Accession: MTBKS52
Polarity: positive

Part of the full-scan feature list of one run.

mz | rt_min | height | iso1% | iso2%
647.558 | 16.35 | 4.6e1 | - | -
574.496 | 16.35 | 4.4e1 | - | -
525.477 | 16.35 | 3.2e1 | - | -
583.551 | 16.35 | 2.9e1 | - | -
496.447 | 16.35 | 2.8e1 | - | -
748.690 | 16.35 | 2.1e1 | - | -
521.441 | 16.35 | 2.0e1 | - | -
186.981 | 16.35 | 1.5e1 | - | -
578.516 | 16.35 | 8.1e1 | - | -
635.575 | 16.35 | 4.6e1 | - | -
586.484 | 16.35 | 4.4e1 | - | -
649.595 | 16.35 | 4.3e1 | - | -
587.482 | 16.35 | 3.0e1 | - | -
618.548 | 16.36 | 8.1e1 | - | -
660.584 | 16.36 | 5.7e1 | - | -
577.507 | 16.36 | 4.4e1 | - | -
674.598 | 16.36 | 4.4e1 | - | -
560.469 | 16.36 | 3.3e1 | - | -
470.428 | 16.36 | 2.1e1 | - | -
494.419 | 16.36 | 1.8e1 | - | -
149.023 | 16.36 | 1.4e1 | - | -
144.983 | 16.37 | 6.7e1 | - | -
588.502 | 16.37 | 5.3e1 | - | -
548.475 | 16.37 | 4.9e1 | - | -
607.536 | 16.37 | 4.7e1 | - | -
441.280 | 16.37 | 4.2e1 | - | -
640.522 | 16.37 | 2.4e1 | - | -
102.132 | 16.37 | 2.3e1 | - | -
531.446 | 16.37 | 1.8e1 | - | -
709.578 | 16.37 | 1.5e1 | - | -
568.540 | 16.38 | 6.8e1 | - | -
593.529 | 16.38 | 6.4e1 | - | -
619.544 | 16.38 | 5.9e1 | - | -
562.486 | 16.38 | 5.4e1 | - | -
631.541 | 16.38 | 4.3e1 | - | -
526.496 | 16.38 | 4.3e1 | - | -
520.452 | 16.38 | 3.5e1 | - | -
561.451 | 16.38 | 2.6e1 | - | -
406.297 | 16.38 | 1.6e1 | - | -
608.564 | 16.39 | 8.5e1 | 58 | -
634.568 | 16.39 | 7.9e1 | - | -
552.506 | 16.39 | 7.1e1 | - | -
550.488 | 16.39 | 6.6e1 | - | -
565.498 | 16.39 | 4.8e1 | - | -
589.503 | 16.39 | 3.9e1 | - | -
551.497 | 16.39 | 3.8e1 | - | -
657.544 | 16.39 | 3.3e1 | - | -
537.473 | 16.39 | 3.2e1 | - | -
625.613 | 16.39 | 2.6e1 | - | -
580.531 | 16.40 | 8.3e1 | - | -
566.515 | 16.40 | 7.8e1 | 55 | -
658.568 | 16.40 | 4.8e1 | - | -
184.983 | 16.40 | 3.5e1 | - | -
532.440 | 16.40 | 2.8e1 | - | -
768.628 | 16.40 | 1.4e1 | - | -
182.187 | 16.41 | 2.0e1 | - | -
304.961 | 16.41 | 1.8e1 | - | -
535.462 | 16.41 | 3.0e1 | - | -
338.320 | 16.41 | 2.4e1 | - | -
158.964 | 16.41 | 2.3e1 | - | -
568.534 | 16.42 | 6.5e1 | - | -
623.561 | 16.42 | 4.9e1 | - | -
141.985 | 16.42 | 1.7e1 | - | -
540.509 | 16.43 | 6.1e1 | - | -
612.131 | 16.43 | 5.9e1 | - | -
536.470 | 16.43 | 5.8e1 | - | -
633.554 | 16.43 | 5.6e1 | - | -
619.536 | 16.43 | 4.4e1 | - | -
628.526 | 16.43 | 3.9e1 | - | -
586.495 | 16.43 | 3.4e1 | - | -
103.960 | 16.43 | 2.2e1 | - | -
615.103 | 16.43 | 2.0e1 | - | -
646.576 | 16.44 | 6.8e1 | - | -
702.616 | 16.44 | 4.4e1 | - | -
146.983 | 16.44 | 3.6e1 | - | -
273.159 | 16.44 | 3.6e1 | - | -
718.650 | 16.44 | 3.0e1 | - | -
509.456 | 16.44 | 1.7e1 | - | -
611.136 | 16.45 | 7.9e1 | - | -
562.495 | 16.45 | 5.9e1 | - | -
536.481 | 16.45 | 5.0e1 | - | -
661.575 | 16.45 | 4.1e1 | - | -
229.134 | 16.45 | 3.3e1 | - | -
539.503 | 16.45 | 2.5e1 | - | -
111.524 | 16.45 | 1.6e1 | - | -
495.432 | 16.45 | 1.4e1 | - | -
648.592 | 16.46 | 6.5e1 | - | -
524.469 | 16.46 | 5.4e1 | - | -
623.573 | 16.46 | 5.0e1 | - | -
593.539 | 16.46 | 4.5e1 | - | -
522.467 | 16.46 | 3.6e1 | - | -
708.643 | 16.46 | 3.1e1 | - | -
629.534 | 16.46 | 2.8e1 | - | -
604.526 | 16.46 | 6.1e1 | - | -
553.505 | 16.46 | 4.2e1 | - | -
508.444 | 16.46 | 3.5e1 | - | -
136.026 | 16.46 | 1.5e1 | - | -
500.496 | 16.46 | 1.5e1 | - | -
610.578 | 16.47 | 6.6e1 | - | -
674.606 | 16.47 | 5.5e1 | - | -
